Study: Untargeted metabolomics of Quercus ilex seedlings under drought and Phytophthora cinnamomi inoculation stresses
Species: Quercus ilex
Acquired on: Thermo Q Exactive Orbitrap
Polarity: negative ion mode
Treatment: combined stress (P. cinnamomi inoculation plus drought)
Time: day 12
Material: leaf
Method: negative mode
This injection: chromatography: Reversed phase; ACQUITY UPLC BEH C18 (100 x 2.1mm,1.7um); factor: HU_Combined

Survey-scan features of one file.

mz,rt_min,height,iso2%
248.9603,0.46,9.5e6,-
128.9595,0.47,5.8e7,7
173.1042,0.47,4.3e7,-
241.0918,0.47,1.6e7,-
257.0657,0.47,1.1e7,-
196.9469,0.47,9.7e6,-
199.0336,0.47,3.3e7,-
225.0615,0.48,2.5e8,2
112.9855,0.48,2.0e8,-
113.0355,0.48,2.8e7,-
104.0352,0.48,1.9e7,-
154.0621,0.48,1.3e7,-
131.0460,0.48,3.2e8,-
145.0617,0.48,8.8e7,-
311.1094,0.48,7.9e7,2
96.9694,0.48,5.7e7,-
293.0488,0.48,3.9e7,-
325.1248,0.48,1.9e7,-
114.0195,0.48,1.3e7,-
96.9600,0.49,1.3e8,-
132.0301,0.49,1.1e8,-
293.0989,0.49,4.0e7,-
275.0538,0.49,2.3e7,-
229.0228,0.49,1.1e7,-
215.0327,0.49,1.6e9,33
195.0509,0.49,5.3e8,1
199.0378,0.49,2.2e8,34
146.0457,0.49,1.1e8,1
193.0351,0.49,4.3e7,8
217.0476,0.49,1.6e7,37
245.0334,0.49,1.6e7,-
87.0085,0.49,1.2e7,-
78.9589,0.49,1.1e7,-
253.0563,0.49,1.0e7,-
165.0403,0.50,1.7e9,1
277.0328,0.50,3.5e8,2
209.0302,0.50,1.4e8,1
423.0911,0.50,3.9e7,-
239.0771,0.50,3.6e7,-
383.0994,0.50,2.6e7,-
105.0192,0.50,1.3e7,-
317.0544,0.50,1.3e7,-
337.0540,0.50,1.3e7,-
337.0945,0.50,1.2e7,-
369.0840,0.50,1.0e7,32
237.0614,0.50,1.6e8,-
353.0892,0.50,1.2e8,8
168.9811,0.50,8.2e7,4
361.0903,0.50,3.7e7,36
345.1034,0.50,3.0e7,-
352.0929,0.50,3.0e7,-
101.0243,0.50,2.9e7,-
367.1047,0.50,2.9e7,-
245.0430,0.50,2.6e7,-
327.0929,0.50,2.6e7,-
423.0807,0.50,2.2e7,7
339.0735,0.50,2.1e7,-
119.0348,0.50,2.1e7,-
98.9558,0.50,2.0e7,-
143.0348,0.50,2.0e7,-
163.0611,0.50,1.7e7,-
124.9912,0.50,1.7e7,-
71.0137,0.50,1.6e7,-
411.0946,0.50,1.3e7,-
307.0433,0.50,1.1e7,-
271.0492,0.50,1.0e7,-
331.0879,0.50,9.1e6,-
209.0665,0.51,5.0e8,2
179.0560,0.51,2.8e8,1
223.0458,0.51,2.4e8,2
135.0298,0.51,9.5e7,-
161.0454,0.51,7.6e7,1
377.0852,0.51,6.2e7,32
439.0862,0.51,5.9e7,-
89.0243,0.51,5.4e7,-
113.0243,0.51,3.9e7,-
242.0516,0.51,3.6e7,-
207.0508,0.51,3.4e7,-
129.0192,0.51,2.9e7,-
387.1141,0.51,2.0e7,-
182.9966,0.51,1.7e7,-
341.1085,0.51,1.4e7,-
131.0348,0.51,1.1e7,-
323.0787,0.51,9.4e6,-
371.1191,0.52,2.3e8,3
267.0720,0.52,1.2e8,-
379.1049,0.52,1.1e8,2
357.1035,0.52,4.6e7,-
439.0750,0.52,4.0e7,-
262.0565,0.52,3.6e7,-
221.0300,0.52,3.3e7,-
378.1086,0.52,2.5e7,-
364.0928,0.52,1.9e7,-
365.0389,0.52,1.8e7,-
609.1881,0.52,1.7e7,-
365.0490,0.52,1.2e7,-
429.1245,0.52,1.1e7,-
289.0328,0.52,2.4e8,2
365.0890,0.52,6.5e7,-
533.1717,0.52,4.1e7,-
459.1353,0.52,3.0e7,-
254.0516,0.52,2.2e7,-
335.0787,0.52,1.8e7,-
517.1768,0.52,1.8e7,-
191.0560,0.53,3.9e9,1
383.1193,0.53,2.0e9,3
391.1052,0.53,6.1e8,3
390.1086,0.53,1.4e8,-
205.0351,0.53,6.6e7,2
401.1296,0.53,2.6e7,-
409.1153,0.53,1.5e7,15
152.9862,0.53,1.0e7,-
147.0298,0.53,9.4e6,-
481.0620,0.53,2.6e7,5
163.0246,0.53,1.0e7,-
165.0766,0.54,1.0e7,-
333.0631,0.54,1.1e8,3
149.0453,0.54,3.4e7,-
89.0243,0.54,3.4e7,-
332.0667,0.54,2.8e7,-
203.0196,0.54,1.8e7,-
305.0487,0.54,1.7e7,18
349.0942,0.54,1.5e7,-
177.0403,0.54,1.1e7,-
317.0639,0.55,1.5e8,2
173.0089,0.55,2.4e7,-
325.0773,0.55,1.4e7,-
71.0137,0.55,1.3e7,-
125.0007,0.55,4.3e7,-
289.0235,0.56,7.9e7,5
133.0141,0.56,8.1e8,1
96.9599,0.56,1.5e8,-
115.0035,0.56,5.9e7,-
290.9812,0.56,1.2e7,-
219.0508,0.56,9.9e6,-
124.9912,0.57,1.4e7,-
191.0197,0.58,3.6e8,1
111.0086,0.58,1.3e7,-
275.0216,0.61,2.8e7,-
89.0243,0.61,1.3e7,-
115.0035,0.62,3.0e7,-
96.9695,0.63,4.5e7,-
112.9855,0.64,6.0e8,-
481.0622,0.64,1.5e7,-
128.0352,0.65,4.5e7,-
96.9600,0.66,1.6e7,-
112.9855,0.66,7.2e8,-
96.9695,0.66,5.0e7,-
226.9783,0.66,2.4e7,1
163.0611,0.67,1.9e7,-
89.0243,0.67,1.2e7,-
113.9887,0.68,1.5e7,-
128.0352,0.68,1.2e8,-
89.0244,0.70,1.3e7,-
96.9695,0.70,5.4e7,-
112.9855,0.73,3.1e8,-
96.9695,0.74,5.6e7,-
111.0087,0.75,1.1e7,-
129.0386,0.79,1.0e7,-
128.0352,0.81,1.9e8,-
226.0121,0.81,1.6e7,-
117.0192,0.87,6.1e7,1
180.0665,0.91,1.2e7,-
96.9695,1.00,6.9e7,-
169.0141,1.06,1.2e8,1
283.0070,1.06,2.0e7,-
96.9695,1.09,6.7e7,-
112.9855,1.15,3.1e8,-
96.9695,1.15,6.9e7,-
133.0505,1.15,9.5e6,-
169.0141,1.19,1.2e8,-
96.9695,1.19,6.2e7,-
96.9695,1.23,6.7e7,-
133.0505,1.27,9.6e6,-
96.9695,1.28,6.4e7,-
96.9695,1.31,6.6e7,-
112.9855,1.35,2.6e8,-
96.9695,1.38,6.7e7,-
96.9695,1.40,7.1e7,-
112.9855,1.42,2.9e8,-
194.9464,1.42,1.1e7,-
112.9855,1.48,2.8e8,-
112.9855,1.50,2.9e8,-
96.9695,1.50,6.8e7,-
96.9695,1.55,7.0e7,-
112.9855,1.55,2.9e8,-
96.9695,1.59,6.8e7,-
112.9855,1.62,2.7e8,-
112.9855,1.64,2.8e8,-
96.9695,1.64,6.6e7,-
96.9695,1.67,6.6e7,-
116.9284,1.76,1.7e7,-
112.9855,1.80,2.8e8,-
96.9695,1.80,6.7e7,-
112.9855,1.85,2.8e8,-
96.9695,1.87,6.6e7,-
112.9855,1.99,2.6e8,-
96.9695,2.03,6.6e7,-
112.9855,2.11,2.8e8,-
112.9855,2.13,2.8e8,-
96.9695,2.13,6.8e7,-
112.9855,2.16,2.8e8,-
96.9695,2.19,6.0e7,-
96.9695,2.22,5.9e7,-
96.9695,2.23,6.4e7,-
96.9696,2.25,5.5e7,-
112.9855,2.29,2.8e8,-
112.9855,2.38,3.0e8,-
96.9696,2.40,6.0e7,-
466.0281,2.44,1.5e7,-
112.9855,2.45,2.9e8,-
96.9695,2.45,5.5e7,-
112.9855,2.53,3.3e8,-
96.9695,2.53,5.8e7,-
112.9855,2.56,3.2e8,-
112.9855,2.60,3.0e8,-
96.9695,2.60,5.1e7,-
116.9284,2.63,1.2e7,-
343.0669,2.66,2.5e7,3
96.9696,2.67,4.1e7,-
112.9855,2.68,3.0e8,-
96.9695,2.68,4.8e7,-
112.9855,2.73,2.7e8,-
527.0645,2.73,1.4e7,-
305.0666,2.79,5.9e7,2
112.9855,2.80,2.9e8,-
96.9695,2.80,4.4e7,-
403.0435,2.80,9.1e6,3
593.1300,2.86,1.6e7,8
112.9855,2.93,2.9e8,-
96.9695,2.95,5.3e7,-
325.0564,2.97,1.9e7,3
451.1457,2.99,1.1e7,4
96.9695,3.10,5.1e7,-
112.9855,3.12,2.8e8,-
96.9695,3.12,5.2e7,-
112.9855,3.17,2.7e8,-
96.9695,3.20,5.0e7,-
116.9284,3.20,1.2e7,-
153.0556,3.20,1.8e7,1
112.9855,3.23,2.7e8,-
96.9695,3.23,4.8e7,-
112.9855,3.27,2.7e8,-
96.9695,3.33,4.3e7,-
117.0556,3.36,1.3e7,-
117.0556,3.39,2.8e7,1
112.9855,3.41,2.9e8,-
405.0495,3.42,1.0e7,4
435.0933,3.43,2.2e7,5
112.9855,3.44,2.7e8,-
463.0883,3.45,1.4e7,5
602.0633,3.48,1.2e8,-
112.9855,3.49,2.5e8,-
112.9855,3.51,2.6e8,-
96.9695,3.51,3.3e7,-
112.9855,3.54,2.6e8,-
112.9855,3.56,2.7e8,-
96.9695,3.63,2.7e7,-
203.0826,3.65,1.1e7,-
181.0506,3.66,1.3e7,-
577.1354,3.68,2.1e8,7
675.1115,3.68,1.4e7,8
865.1986,3.72,2.6e7,16
137.0243,3.73,1.5e7,-
96.9695,3.74,2.9e7,-
285.0616,3.74,2.2e7,2
112.9855,3.75,2.4e8,-
603.0703,3.75,1.1e7,-
96.9696,3.80,3.1e7,-
112.9855,3.82,2.5e8,-
161.0818,3.82,2.6e7,1
96.9695,3.84,3.3e7,-
865.1984,3.85,1.1e7,15
602.0629,3.87,3.0e7,-
96.9695,3.89,3.3e7,-
357.0589,3.92,2.3e7,3
137.0242,3.93,1.3e7,-
289.0717,3.95,1.6e9,2
579.1514,3.95,5.0e8,7
387.0487,3.95,1.3e8,3
403.0645,3.95,9.5e7,-
325.0482,3.95,6.4e7,32
577.1347,3.95,1.8e7,-
137.0242,3.95,1.8e7,-
352.0670,3.95,9.5e6,-
335.0772,3.96,8.3e7,3
287.0560,3.96,2.3e7,53
116.9284,3.96,2.0e7,-
627.1716,3.98,1.7e7,8
337.0928,3.98,7.3e7,2
96.9696,4.00,2.7e7,-
112.9855,4.01,2.7e8,-
96.9696,4.02,2.6e7,-
561.1401,4.04,1.0e7,8
405.0498,4.06,2.0e7,4
96.9696,4.08,2.7e7,-
112.9855,4.09,2.4e8,-
96.9696,4.13,2.7e7,-
577.1353,4.15,2.5e7,8
401.1090,4.15,2.1e7,3
323.1347,4.16,1.1e7,3
483.1145,4.17,1.3e7,5
96.9695,4.20,2.6e7,-
865.1985,4.20,1.0e7,16
188.0353,4.21,2.2e7,-
417.1039,4.24,1.3e7,4
96.9696,4.26,2.7e7,-
177.0192,4.26,1.1e7,-
453.1040,4.27,1.9e7,4
729.1460,4.28,1.6e7,11
96.9695,4.29,2.8e7,-
443.1924,4.31,2.5e7,4
179.0349,4.34,1.2e7,-
437.1089,4.35,1.2e7,4
112.9855,4.36,2.7e8,-
96.9696,4.36,3.0e7,-
96.9695,4.37,2.9e7,-
527.0647,4.40,1.3e7,-
291.0148,4.42,4.6e7,2
96.9695,4.43,3.0e7,-
577.1358,4.48,7.8e7,8
425.1666,4.48,1.5e7,4
346.1143,4.49,2.1e7,3
161.0818,4.53,6.1e7,1
305.0700,4.54,4.4e7,5
293.1243,4.55,1.1e7,2
112.9855,4.57,2.6e8,-
385.1140,4.57,1.2e7,3
96.9696,4.58,3.0e7,-
289.0719,4.58,2.9e7,2
363.1661,4.60,9.5e6,3
437.1090,4.61,1.3e7,5
469.0049,4.64,1.3e7,5
449.1091,4.65,2.3e7,3
425.1667,4.67,1.8e7,3
861.0899,4.67,1.5e7,-
785.0845,4.71,2.7e7,-
285.1344,4.71,1.6e7,2
96.9696,4.71,2.5e7,-
179.0713,4.72,2.8e7,-
261.1343,4.74,1.3e7,2
513.1723,4.76,9.2e6,5
337.0929,4.76,1.0e7,3
209.0819,4.77,1.3e7,-
96.9696,4.79,2.8e7,-
96.9695,4.80,2.8e7,-
327.1085,4.82,4.9e7,3
937.0961,4.83,4.9e7,-
96.9695,4.88,2.8e7,-
131.0712,4.91,2.4e8,1
199.0588,4.91,1.2e7,-
96.9695,4.92,3.0e7,-
112.9855,4.92,3.1e8,-
287.0674,4.94,1.8e7,-
181.0870,4.95,1.7e7,-
201.1132,4.99,6.7e7,1
463.0520,4.99,3.6e7,5
517.2650,4.99,1.2e7,6
261.1342,5.00,1.3e7,1
587.3071,5.00,9.7e6,8
431.1923,5.00,2.4e8,4
483.1637,5.00,2.0e7,4
421.1634,5.00,1.2e7,30
499.1799,5.01,2.7e7,5
451.1245,5.02,1.5e7,4
112.9855,5.04,3.3e8,-
163.0400,5.04,8.9e7,1
96.9695,5.04,3.2e7,-
239.0924,5.04,1.1e7,-
197.0455,5.05,1.6e7,-
311.0384,5.05,1.4e7,2
441.0826,5.06,1.6e7,5
515.1977,5.06,1.1e7,5
439.1824,5.07,4.9e7,4
371.0984,5.09,7.1e7,3
443.1558,5.09,1.7e7,4
431.1922,5.11,1.4e7,2
96.9695,5.12,2.9e7,-
225.1132,5.13,2.5e7,-
461.1670,5.16,5.0e7,4
385.1140,5.17,2.0e7,3
619.0470,5.17,1.8e7,-
435.1296,5.17,1.4e7,4
199.0975,5.20,1.2e7,-
96.9696,5.21,2.8e7,-
303.0509,5.21,1.3e7,2
165.0556,5.23,2.9e7,1
513.1721,5.24,9.9e6,6
112.9855,5.26,3.2e8,-
96.9695,5.26,3.0e7,-
163.0400,5.26,1.5e7,-
203.1289,5.26,5.3e7,1
201.1133,5.29,3.1e7,-
245.0931,5.30,1.6e7,1
431.1922,5.30,9.2e6,3
479.0834,5.31,4.0e7,5
477.1402,5.32,1.3e7,4
112.9855,5.36,3.7e8,-
269.1395,5.36,2.9e8,1
116.9284,5.36,2.1e7,-
